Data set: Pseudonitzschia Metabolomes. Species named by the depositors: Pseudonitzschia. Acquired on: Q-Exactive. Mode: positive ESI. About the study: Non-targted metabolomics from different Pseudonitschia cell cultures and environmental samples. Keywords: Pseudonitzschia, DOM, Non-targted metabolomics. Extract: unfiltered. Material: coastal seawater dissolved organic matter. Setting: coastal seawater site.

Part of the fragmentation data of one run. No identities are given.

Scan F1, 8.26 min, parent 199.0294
125.002 (100) | 158.003 (45) | 106.992 (44) | 176.013 (25) | 97.008 (19) | 78.997 (4) | 148.018 (4) | 130.008 (2)

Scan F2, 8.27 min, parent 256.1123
251.107 (100) | 233.096 (29) | 232.939 (17) | 209.994 (14) | 214.972 (11) | 196.962 (11) | 177.034 (9) | 99.117 (9) | 237.988 (9) | 165.034 (8) | 214.928 (8) | 191.050 (8) | 125.002 (6) | 256.115 (6) | 204.944 (5) | 173.038 (5) | 127.112 (5) | 109.101 (4)

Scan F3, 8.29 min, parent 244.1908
212.165 (100) | 149.133 (26) | 166.159 (17) | 191.179 (14) | 167.143 (14) | 83.086 (14) | 135.117 (11) | 95.086 (11) | 81.070 (11) | 121.101 (10) | 93.070 (10) | 107.086 (9) | 109.101 (9) | 209.191 (8) | 111.081 (8) | 97.065 (7) | 97.101 (6) | 159.117 (6)

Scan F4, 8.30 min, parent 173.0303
150.014 (100) | 122.019 (68) | 132.004 (22) | 99.003 (12) | 173.030 (4) | 97.008 (3) | 145.035 (2) | 104.008 (2) | 80.993 (1)

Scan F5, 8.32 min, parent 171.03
148.019 (100) | 97.008 (78) | 130.008 (59) | 120.024 (47) | 78.997 (11) | 102.013 (3) | 143.040 (1)

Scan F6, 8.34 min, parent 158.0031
125.002 (100) | 106.992 (47) | 97.008 (44) | 78.997 (9) | 148.018 (3) | 130.008 (2) | 158.003 (2) | 120.024 (1)

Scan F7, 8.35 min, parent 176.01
125.003 (100) | 106.992 (39) | 97.008 (26) | 158.003 (23) | 176.014 (16) | 166.029 (11) | 148.019 (11) | 78.997 (4) | 130.008 (3) | 138.034 (3) | 120.024 (2)

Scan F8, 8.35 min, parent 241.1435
121.101 (100) | 135.117 (90) | 241.143 (62) | 205.123 (53) | 163.112 (45) | 125.096 (39) | 107.086 (36) | 223.133 (34) | 181.122 (32) | 222.961 (28) | 177.128 (26) | 212.932 (20) | 119.086 (18) | 145.101 (18) | 123.080 (15) | 95.086 (13) | 159.117 (13) | 109.101 (13)

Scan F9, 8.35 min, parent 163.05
140.030 (100) | 163.046 (58) | 122.019 (11) | 138.034 (8) | 139.986 (6) | 97.008 (3) | 105.034 (2) | 120.024 (2) | 116.966 (1)

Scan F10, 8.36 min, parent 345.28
226.217 (100) | 257.096 (13) | 327.158 (11) | 327.195 (5) | 171.117 (5) | 299.166 (3) | 285.149 (3) | 107.086 (3) | 209.080 (3) | 281.155 (3) | 161.096 (3) | 119.086 (3) | 145.101 (3) | 298.949 (3) | 123.080 (3) | 91.054 (3) | 157.102 (3) | 93.070 (3)

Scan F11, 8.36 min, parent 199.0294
125.002 (100) | 158.003 (47) | 106.992 (45) | 176.013 (27) | 97.008 (19) | 78.997 (4) | 148.018 (4) | 130.008 (3)

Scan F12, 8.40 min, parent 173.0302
150.014 (100) | 122.019 (68) | 132.004 (23) | 99.003 (12) | 173.030 (4) | 97.008 (3) | 145.035 (2) | 104.008 (2) | 80.993 (1)

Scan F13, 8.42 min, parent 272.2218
90.055 (100) | 95.086 (22) | 195.138 (17) | 109.101 (14) | 183.174 (14) | 85.101 (13) | 272.223 (13) | 255.195 (12) | 255.160 (9) | 81.070 (8) | 237.148 (8) | 83.086 (8) | 143.071 (7) | 159.117 (6) | 123.117 (6) | 241.074 (6) | 177.128 (5) | 254.284 (4)

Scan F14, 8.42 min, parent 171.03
148.019 (100) | 97.008 (76) | 130.008 (56) | 120.024 (46) | 78.997 (10) | 102.013 (3) | 143.040 (1)

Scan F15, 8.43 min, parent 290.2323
90.055 (100) | 272.222 (38) | 95.086 (20) | 183.175 (16) | 109.101 (12) | 255.196 (11) | 85.101 (10) | 248.938 (6) | 81.070 (5) | 83.086 (5) | 166.867 (5) | 123.117 (4) | 212.202 (4) | 200.201 (4) | 266.950 (4) | 272.173 (3) | 225.917 (3) | 243.913 (2)

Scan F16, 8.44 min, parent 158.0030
125.002 (100) | 106.992 (49) | 97.008 (44) | 78.997 (10) | 148.018 (3) | 130.008 (2) | 158.003 (2) | 120.024 (2)

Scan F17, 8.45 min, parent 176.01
125.003 (100) | 106.992 (38) | 97.008 (26) | 158.003 (23) | 176.014 (17) | 148.019 (11) | 166.029 (11) | 78.997 (4) | 138.034 (3) | 130.008 (3) | 120.024 (2)

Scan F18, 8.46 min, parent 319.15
319.152 (100) | 301.179 (15) | 287.164 (14) | 255.002 (13) | 287.126 (9) | 145.101 (8) | 273.185 (8) | 95.086 (8) | 109.065 (8) | 133.101 (7) | 93.070 (7) | 149.096 (7) | 119.085 (7) | 227.143 (7) | 159.117 (7) | 301.143 (7) | 245.154 (7) | 109.101 (6)

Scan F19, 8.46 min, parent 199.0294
125.002 (100) | 158.003 (47) | 106.992 (45) | 176.013 (27) | 97.008 (19) | 78.997 (4) | 148.018 (4) | 130.008 (3)

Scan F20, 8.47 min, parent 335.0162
307.021 (100) | 325.032 (43) | 335.017 (33) | 125.003 (26) | 263.032 (24) | 97.008 (15) | 106.992 (9) | 279.026 (9) | 289.010 (5) | 330.038 (4) | 317.175 (4) | 119.086 (3) | 265.046 (3) | 185.992 (3) | 281.042 (3) | 155.085 (2) | 78.997 (2) | 133.101 (2)

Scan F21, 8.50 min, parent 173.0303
150.014 (100) | 122.019 (68) | 132.004 (23) | 99.003 (12) | 173.030 (4) | 97.008 (3) | 145.035 (2) | 104.008 (2) | 80.993 (1)

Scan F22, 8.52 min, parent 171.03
148.019 (100) | 97.008 (81) | 130.008 (58) | 120.024 (47) | 78.997 (11) | 102.013 (3) | 143.040 (1)

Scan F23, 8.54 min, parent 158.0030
125.002 (100) | 106.992 (49) | 97.008 (45) | 78.997 (11) | 148.018 (3) | 158.003 (2) | 130.008 (2) | 120.024 (1)

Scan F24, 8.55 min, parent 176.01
125.003 (100) | 106.992 (39) | 97.008 (26) | 158.003 (22) | 176.013 (17) | 166.029 (11) | 148.019 (11) | 78.997 (4) | 130.008 (3) | 138.034 (3) | 120.024 (2)

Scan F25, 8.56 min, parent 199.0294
125.002 (100) | 106.992 (46) | 158.003 (46) | 176.013 (26) | 97.008 (19) | 78.997 (4) | 148.018 (4) | 130.008 (3)

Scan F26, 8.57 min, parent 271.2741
240.232 (100) | 271.274 (32) | 254.248 (13) | 183.175 (3) | 95.086 (2) | 109.101 (2)

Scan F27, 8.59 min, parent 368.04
178.087 (100) | 209.105 (64) | 162.055 (64) | 177.079 (43) | 303.983 (33) | 194.081 (32) | 148.076 (21) | 208.097 (19) | 336.009 (13) | 134.060 (9) | 136.076 (8) | 319.154 (6) | 180.103 (6) | 149.084 (5) | 176.071 (4) | 75.044 (4) | 166.087 (4) | 351.181 (3)

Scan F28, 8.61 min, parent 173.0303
150.014 (100) | 122.019 (67) | 132.003 (23) | 99.003 (11) | 173.030 (4) | 97.008 (3) | 145.035 (2) | 104.008 (2)

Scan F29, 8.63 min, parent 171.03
148.019 (100) | 97.008 (77) | 130.008 (58) | 120.024 (46) | 78.997 (10) | 102.013 (3) | 143.040 (1)

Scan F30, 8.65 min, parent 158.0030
125.002 (100) | 106.992 (50) | 97.008 (45) | 78.997 (11) | 148.018 (3) | 130.008 (2) | 158.003 (2) | 120.024 (2)

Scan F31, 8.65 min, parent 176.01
125.003 (100) | 106.992 (38) | 97.008 (26) | 158.003 (22) | 176.014 (16) | 166.029 (12) | 148.019 (11) | 78.997 (4) | 138.034 (3) | 130.008 (3) | 120.024 (2)

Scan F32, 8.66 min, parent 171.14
148.019 (100) | 97.008 (86) | 130.008 (56) | 120.024 (49) | 78.997 (11) | 171.138 (6) | 102.013 (3) | 143.040 (2) | 89.071 (1) | 88.953 (1)

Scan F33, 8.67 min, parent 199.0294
125.002 (100) | 158.003 (47) | 106.992 (45) | 176.013 (26) | 97.008 (19) | 78.997 (4) | 148.018 (4) | 130.008 (3)

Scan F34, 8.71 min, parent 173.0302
150.014 (100) | 122.019 (69) | 132.003 (23) | 99.003 (12) | 173.030 (4) | 97.008 (3) | 145.035 (2) | 104.008 (2) | 80.993 (1)

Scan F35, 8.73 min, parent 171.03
148.019 (100) | 97.008 (78) | 130.008 (58) | 120.024 (48) | 78.997 (10) | 102.013 (4) | 143.040 (1)

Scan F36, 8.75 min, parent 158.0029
125.002 (100) | 106.992 (52) | 97.008 (47) | 78.997 (12) | 148.018 (3) | 158.003 (2) | 130.008 (2) | 120.024 (1)

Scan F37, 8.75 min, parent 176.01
125.003 (100) | 106.992 (37) | 97.008 (26) | 158.003 (22) | 176.014 (16) | 166.029 (12) | 148.019 (12) | 78.997 (5) | 130.008 (3) | 138.034 (3) | 120.024 (2)

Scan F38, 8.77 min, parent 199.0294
125.002 (100) | 158.003 (45) | 106.992 (45) | 176.013 (26) | 97.008 (19) | 148.018 (4) | 78.997 (4) | 130.008 (3)

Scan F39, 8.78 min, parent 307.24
289.227 (100) | 307.238 (58) | 261.233 (21) | 289.180 (7) | 233.154 (5) | 119.086 (5) | 121.101 (5) | 145.101 (5) | 233.117 (4) | 137.096 (4) | 107.086 (4) | 109.065 (4) | 159.117 (4) | 105.070 (4) | 205.122 (4) | 171.117 (4) | 284.124 (4) | 161.096 (4)

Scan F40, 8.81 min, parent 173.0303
150.014 (100) | 122.019 (67) | 132.003 (23) | 99.003 (12) | 173.030 (4) | 97.008 (3) | 145.035 (2) | 104.008 (2) | 80.993 (1)

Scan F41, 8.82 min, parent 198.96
125.002 (100) | 158.003 (46) | 106.992 (45) | 176.013 (26) | 97.008 (20) | 148.018 (4) | 78.997 (4) | 130.008 (3)

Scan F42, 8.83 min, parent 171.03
148.019 (100) | 97.008 (76) | 130.008 (56) | 120.024 (46) | 78.997 (11) | 102.013 (3) | 143.040 (2)

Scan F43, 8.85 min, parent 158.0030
125.002 (100) | 106.992 (51) | 97.008 (46) | 78.997 (12) | 148.018 (3) | 158.003 (2) | 130.008 (2) | 120.024 (1)

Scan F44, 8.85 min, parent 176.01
125.003 (100) | 106.992 (39) | 97.008 (26) | 158.003 (23) | 176.014 (17) | 166.029 (12) | 148.019 (12) | 78.997 (5) | 138.034 (3) | 130.008 (3) | 120.024 (2)

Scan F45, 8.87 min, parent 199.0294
125.002 (100) | 106.992 (45) | 158.003 (45) | 176.013 (25) | 97.008 (19) | 148.018 (4) | 78.997 (4) | 130.008 (3)

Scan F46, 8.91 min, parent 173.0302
150.014 (100) | 122.019 (64) | 132.004 (20) | 99.003 (11) | 173.030 (5) | 97.008 (3) | 145.035 (3) | 149.941 (2) | 130.010 (2) | 104.008 (2) | 142.019 (1)

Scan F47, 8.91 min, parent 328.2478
158.118 (100) | 176.128 (44) | 328.248 (31) | 140.107 (28) | 310.237 (13) | 149.023 (6) | 99.080 (5) | 141.091 (5) | 95.086 (4) | 123.080 (4) | 81.070 (4) | 98.096 (3) | 231.005 (3) | 177.055 (3) | 98.060 (3) | 135.117 (2) | 259.036 (2) | 287.067 (2)

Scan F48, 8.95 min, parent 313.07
149.023 (100) | 177.055 (46) | 257.004 (37) | 257.040 (11) | 313.066 (9) | 187.035 (8) | 229.009 (5) | 203.030 (5) | 105.034 (4) | 213.050 (4) | 213.014 (4) | 99.003 (3) | 238.993 (2) | 285.035 (2) | 285.071 (2) | 169.024 (1) | 185.019 (1) | 239.049 (1)

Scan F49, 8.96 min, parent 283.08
254.248 (100) | 240.232 (66) | 211.055 (35) | 229.065 (19) | 201.034 (16) | 183.023 (15) | 255.044 (15) | 257.060 (13) | 239.050 (11) | 211.020 (7) | 229.030 (7) | 195.012 (7) | 105.033 (6) | 214.217 (6) | 149.023 (6) | 223.044 (4) | 186.008 (4) | 101.107 (3)

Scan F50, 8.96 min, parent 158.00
125.002 (100) | 97.008 (48) | 106.992 (48) | 78.997 (10) | 148.018 (4) | 130.008 (3) | 158.003 (2) | 120.024 (2)

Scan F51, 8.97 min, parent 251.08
222.961 (100) | 178.971 (29) | 240.972 (24) | 194.966 (4) | 195.013 (2) | 149.024 (2) | 166.971 (2) | 196.982 (1) | 205.122 (1) | 233.117 (1) | 233.153 (1) | 209.994 (1)

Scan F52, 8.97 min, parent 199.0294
125.002 (100) | 106.992 (45) | 158.003 (44) | 176.013 (25) | 97.008 (19) | 78.997 (4) | 148.018 (4) | 130.008 (3)

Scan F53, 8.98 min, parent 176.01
125.003 (100) | 106.992 (39) | 97.008 (27) | 158.003 (22) | 176.014 (16) | 166.029 (13) | 148.019 (12) | 130.008 (4) | 78.997 (4) | 138.034 (3) | 120.024 (2)

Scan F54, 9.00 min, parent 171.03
148.019 (100) | 97.008 (77) | 130.008 (59) | 120.024 (47) | 78.997 (10) | 102.013 (3) | 143.040 (2)

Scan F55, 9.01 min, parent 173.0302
150.014 (100) | 122.019 (69) | 132.004 (23) | 99.003 (12) | 173.030 (4) | 97.008 (3) | 145.035 (3) | 104.008 (2) | 80.993 (1)

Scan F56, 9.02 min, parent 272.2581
254.248 (100) | 272.258 (34) | 90.055 (19) | 100.076 (14) | 86.060 (6) | 95.086 (5) | 109.101 (3) | 183.174 (3) | 85.101 (2) | 255.195 (2) | 81.070 (2) | 249.128 (2) | 104.071 (1) | 83.086 (1) | 123.117 (1)

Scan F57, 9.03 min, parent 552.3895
552.389 (100) | 310.201 (43) | 236.165 (42) | 95.049 (20) | 534.382 (19) | 123.080 (14) | 292.191 (14) | 478.354 (10) | 218.154 (5) | 156.102 (4) | 102.055 (3) | 110.097 (3) | 133.101 (3) | 124.112 (3) | 179.106 (3) | 129.070 (2) | 109.101 (2) | 424.789 (2)

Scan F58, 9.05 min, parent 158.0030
125.002 (100) | 106.992 (48) | 97.008 (45) | 78.997 (11) | 148.018 (3) | 130.008 (2) | 158.003 (2) | 120.024 (1)

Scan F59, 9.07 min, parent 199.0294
125.002 (100) | 158.003 (45) | 106.992 (45) | 176.013 (26) | 97.008 (19) | 148.018 (4) | 78.997 (4) | 130.008 (3)

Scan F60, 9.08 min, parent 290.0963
285.091 (100) | 161.096 (23) | 267.079 (13) | 125.003 (7) | 241.102 (6) | 290.096 (6) | 254.248 (5) | 119.086 (4) | 106.992 (4) | 248.939 (3) | 97.008 (3) | 257.097 (2) | 216.139 (2) | 166.867 (2) | 266.952 (1) | 238.956 (1) | 244.171 (1) | 225.914 (1)

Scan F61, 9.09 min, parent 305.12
282.108 (100) | 259.092 (28) | 161.096 (14) | 287.164 (7) | 264.097 (5) | 245.154 (3) | 122.019 (3) | 159.117 (2) | 157.102 (2) | 259.169 (2) | 227.144 (2) | 119.086 (2) | 133.101 (2) | 171.117 (2) | 95.086 (2) | 105.070 (2) | 248.952 (2) | 107.085 (2)

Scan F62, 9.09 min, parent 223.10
149.023 (100) | 177.055 (22) | 178.971 (7) | 176.981 (2) | 199.997 (2) | 194.966 (1)

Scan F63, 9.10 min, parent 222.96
149.023 (100) | 177.055 (22) | 222.961 (19) | 178.971 (8) | 176.981 (2) | 199.997 (2) | 194.966 (1)

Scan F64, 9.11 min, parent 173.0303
150.014 (100) | 122.019 (69) | 132.004 (23) | 99.003 (12) | 173.030 (4) | 97.008 (3) | 145.035 (3) | 104.008 (2) | 80.993 (1)

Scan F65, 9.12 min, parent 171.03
148.019 (100) | 97.008 (77) | 130.008 (58) | 120.024 (47) | 78.997 (10) | 102.013 (4) | 143.040 (2)

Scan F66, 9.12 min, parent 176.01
125.003 (100) | 106.992 (38) | 97.008 (26) | 158.003 (22) | 176.014 (16) | 166.029 (14) | 148.019 (13) | 78.997 (5) | 138.034 (4) | 130.008 (3) | 120.024 (2)

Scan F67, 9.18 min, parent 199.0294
125.002 (100) | 158.003 (48) | 106.992 (45) | 176.013 (27) | 97.008 (19) | 148.018 (5) | 78.997 (4) | 130.008 (3)

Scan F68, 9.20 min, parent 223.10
149.024 (100) | 177.055 (22) | 178.971 (13) | 176.981 (4) | 199.997 (4) | 194.966 (2)

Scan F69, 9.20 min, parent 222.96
149.024 (100) | 222.961 (32) | 177.055 (22) | 178.971 (15) | 176.981 (5) | 199.997 (4) | 194.966 (3)

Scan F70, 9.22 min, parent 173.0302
150.014 (100) | 122.019 (68) | 132.004 (23) | 99.003 (12) | 173.030 (5) | 97.008 (3) | 145.035 (3) | 104.009 (2) | 80.993 (1)

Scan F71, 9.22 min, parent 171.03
148.019 (100) | 97.008 (77) | 130.008 (59) | 120.024 (48) | 78.997 (10) | 102.013 (3) | 143.040 (2) | 166.029 (1)

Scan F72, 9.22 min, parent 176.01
125.003 (100) | 106.992 (38) | 97.008 (27) | 158.003 (23) | 176.014 (16) | 166.029 (15) | 148.019 (14) | 78.997 (4) | 138.034 (4) | 130.008 (4) | 120.024 (2)

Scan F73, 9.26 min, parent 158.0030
125.002 (100) | 106.992 (48) | 97.008 (45) | 78.997 (11) | 148.018 (3) | 130.008 (2) | 158.003 (2) | 120.024 (2)

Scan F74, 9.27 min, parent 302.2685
270.243 (100) | 284.258 (23) | 116.071 (13) | 102.055 (13) | 302.269 (12) | 88.076 (5) | 285.205 (3) | 182.990 (2) | 279.085 (2) | 240.964 (2) | 296.954 (2) | 241.236 (2) | 285.122 (2) | 130.086 (1) | 85.101 (1) | 252.233 (1)
